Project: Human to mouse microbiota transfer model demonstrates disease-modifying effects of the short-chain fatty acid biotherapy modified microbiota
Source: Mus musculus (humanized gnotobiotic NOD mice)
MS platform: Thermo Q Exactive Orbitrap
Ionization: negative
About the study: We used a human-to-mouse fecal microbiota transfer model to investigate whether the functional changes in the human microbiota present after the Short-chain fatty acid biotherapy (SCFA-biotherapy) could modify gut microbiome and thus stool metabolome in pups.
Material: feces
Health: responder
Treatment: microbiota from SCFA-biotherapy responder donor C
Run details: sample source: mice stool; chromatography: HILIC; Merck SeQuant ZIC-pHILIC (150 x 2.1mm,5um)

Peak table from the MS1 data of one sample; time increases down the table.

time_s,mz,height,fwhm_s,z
944,210.0517,4.7e5,15,-
944,284.0891,3.0e5,15,-
944,168.9905,2.6e5,14,-
945,294.0829,4.9e5,51,-
945,408.1998,4.1e5,24,-
946,162.0770,3.0e5,12,-
947,333.0590,4.5e5,14,-
947,280.0684,3.6e5,17,-
947,495.1692,2.9e5,27,1
947,168.0299,2.7e5,17,-
948,405.1144,2.6e6,21,1
948,305.0875,1.9e6,18,-
948,321.1303,4.5e5,25,-
948,154.0508,9.5e5,17,1
948,369.1653,4.0e5,17,1
948,727.1681,3.0e5,19,-
948,163.0398,2.8e5,17,-
949,296.0885,1.2e6,25,1
949,210.9917,9.6e5,15,-
949,365.0988,5.0e5,17,1
949,134.0470,3.1e5,19,-
950,301.1038,5.0e5,26,1
951,286.0669,4.7e5,13,-
951,209.0123,4.3e5,18,-
951,293.0871,3.7e5,18,-
951,215.0560,3.1e5,21,-
951,367.0869,3.1e5,23,-
952,232.0458,9.5e5,17,-
952,196.0701,5.7e5,15,-
952,468.1498,5.2e5,29,-
952,322.0772,4.6e5,22,-
952,233.0775,3.9e5,27,-
952,300.0707,3.4e5,40,-
953,315.1309,2.1e6,19,1
953,363.0918,2.8e5,26,-
953,337.0768,2.6e5,20,-
954,230.0667,5.9e5,18,-
954,212.0442,4.9e5,14,-
954,639.1078,3.5e5,16,-
954,314.0872,2.5e5,25,-
955,251.1147,2.7e5,14,-
956,218.0126,1.4e6,16,1
956,108.0423,2.8e5,15,-
957,104.0352,2.0e6,13,-
957,427.2307,4.3e5,14,-
957,315.0699,2.7e5,18,-
958,382.0926,3.2e5,25,-
958,263.0770,2.6e5,18,-
959,433.1925,2.6e5,17,-
960,323.1340,3.6e5,15,-
960,160.0250,3.3e5,20,-
961,313.1400,1.1e6,27,1
962,299.1359,1.8e6,19,1
962,181.0140,5.8e5,20,-
962,204.9809,5.4e5,68,-
962,339.1087,4.3e5,16,-
962,241.0023,3.5e5,42,-
963,351.0866,4.7e5,19,-
963,195.0297,3.0e5,16,-
965,305.0810,1.5e6,14,1
965,305.1349,3.4e5,24,-
966,232.0283,1.5e6,17,-
966,291.0722,4.7e5,24,-
966,317.1471,4.6e5,17,1
966,267.0506,2.6e5,17,-
967,255.0506,6.8e5,23,-
967,228.1714,3.2e5,22,-
968,289.1400,7.2e5,20,-
969,175.0246,2.9e6,27,1
969,240.0181,1.4e6,20,1
969,268.0857,1.2e6,15,1
969,258.0614,7.7e5,26,1
969,281.1254,7.1e5,15,1
969,221.0123,4.1e5,16,-
969,286.0786,3.0e5,47,-
969,179.9971,3.0e5,10,-
969,216.1350,2.7e5,19,-
970,240.0511,1.1e6,18,1
970,359.0614,8.4e5,19,-
970,286.0599,8.3e5,17,1
970,321.0870,8.1e5,19,1
970,293.0452,6.3e5,17,-
970,116.0173,3.3e5,17,-
970,301.0792,3.1e5,32,-
970,119.5054,3.1e5,15,-
970,255.1348,2.9e5,16,-
972,223.0457,1.4e6,20,1
972,349.1611,5.0e5,59,-
972,212.0232,8.3e5,16,-
972,219.0620,5.1e5,17,-
972,301.1164,2.8e5,22,-
973,327.1556,3.3e5,14,-
973,259.1295,3.2e5,15,-
973,333.0591,2.7e5,13,-
974,218.0667,1.7e6,15,1
974,272.0899,2.7e5,14,-
974,146.0175,2.5e5,15,-
975,286.0025,1.4e6,20,-
975,421.1395,4.7e5,20,1
975,333.0823,3.8e5,25,-
